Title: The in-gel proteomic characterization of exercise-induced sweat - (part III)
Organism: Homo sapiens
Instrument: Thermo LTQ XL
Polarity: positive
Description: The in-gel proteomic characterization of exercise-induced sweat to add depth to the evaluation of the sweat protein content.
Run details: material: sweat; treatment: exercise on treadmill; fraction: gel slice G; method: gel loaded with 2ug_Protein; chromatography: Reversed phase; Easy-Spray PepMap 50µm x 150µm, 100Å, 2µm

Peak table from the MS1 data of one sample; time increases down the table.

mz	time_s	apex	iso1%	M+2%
858.465	1233	1.5e4	-	-
839.411	1233	1.5e4	-	-
640.293	1233	1.4e4	-	-
373.079	1233	8.2e3	-	-
428.097	1233	7.7e3	-	-
662.324	1241	4.3e4	-	-
598.390	1241	2.9e4	-	-
708.973	1241	2.6e4	-	-
616.961	1241	2.2e4	-	-
780.387	1241	1.5e4	-	-
552.302	1241	1.4e4	-	-
578.950	1241	1.1e4	-	-
782.673	1248	2.6e4	-	-
518.941	1248	1.2e4	-	-
441.074	1248	9.9e3	-	-
531.091	1256	4.2e4	-	-
488.979	1256	4.0e4	-	-
508.985	1256	2.4e4	-	-
350.065	1256	1.3e4	-	-
383.020	1256	9.5e3	-	-
841.512	1263	2.7e4	-	-
579.014	1263	2.2e4	-	-
517.270	1263	1.7e4	-	-
380.021	1263	1.0e4	-	-
478.078	1263	9.8e3	-	-
1142.540	1271	3.8e4	51	-
887.040	1271	2.6e4	-	-
439.048	1271	2.4e4	-	-
566.130	1271	1.9e4	-	-
1053.009	1271	1.5e4	-	-
490.974	1271	1.3e4	-	-
518.220	1271	1.3e4	-	-
502.994	1271	1.3e4	-	-
630.955	1271	1.2e4	-	-
377.080	1271	1.2e4	-	-
514.278	1277	2.7e4	-	-
376.193	1277	2.4e4	-	-
486.042	1277	2.3e4	-	-
414.221	1277	2.3e4	-	-
567.275	1277	2.1e4	-	-
496.238	1277	1.8e4	-	-
614.023	1277	1.6e4	-	-
753.105	1277	1.5e4	-	-
535.766	1277	1.3e4	-	-
874.127	1283	2.2e4	-	-
1090.528	1283	1.9e4	-	-
509.109	1290	4.0e4	-	-
943.838	1290	2.7e4	102	-
448.015	1290	2.4e4	-	-
722.321	1290	2.0e4	-	-
813.108	1290	1.9e4	-	-
408.995	1290	1.7e4	-	-
1131.022	1290	1.6e4	-	-
500.029	1290	1.6e4	-	-
850.108	1290	1.5e4	-	-
999.066	1297	3.3e4	-	-
1129.024	1297	3.3e4	-	-
917.975	1297	3.0e4	-	-
791.126	1297	2.9e4	-	-
506.048	1297	2.9e4	-	-
662.035	1297	2.8e4	-	-
425.202	1297	1.9e4	-	-
427.005	1304	4.3e4	-	-
485.069	1304	4.1e4	-	-
911.027	1304	3.7e4	-	-
460.007	1304	3.2e4	-	-
588.113	1304	3.0e4	-	-
921.049	1304	2.9e4	-	-
906.087	1304	2.9e4	-	-
905.010	1304	2.8e4	-	-
958.938	1304	2.7e4	-	-
942.999	1304	2.6e4	-	-
479.111	1304	2.3e4	-	-
487.065	1304	2.2e4	-	-
516.003	1304	2.2e4	-	-
360.027	1304	2.0e4	-	-
689.111	1304	1.9e4	-	-
1010.984	1304	1.6e4	-	-
486.979	1304	1.2e4	-	-
444.073	1312	4.0e4	-	-
883.351	1312	2.4e4	-	-
500.998	1312	2.1e4	-	-
996.046	1320	4.2e4	-	-
1294.182	1320	3.6e4	-	-
879.089	1320	2.7e4	-	-
1378.152	1320	2.1e4	-	-
940.004	1320	2.0e4	-	-
475.122	1320	1.4e4	-	-
1414.103	1327	4.3e4	115	-
1273.138	1327	3.7e4	-	-
1275.137	1327	3.5e4	-	-
881.059	1327	3.5e4	-	-
939.083	1327	2.5e4	-	-
963.040	1327	2.5e4	-	-
486.968	1327	2.1e4	-	-
1352.053	1327	1.9e4	-	-
1282.629	1335	3.9e4	73	-
926.100	1335	3.4e4	-	-
1340.088	1335	3.2e4	-	-
473.088	1335	3.1e4	-	-
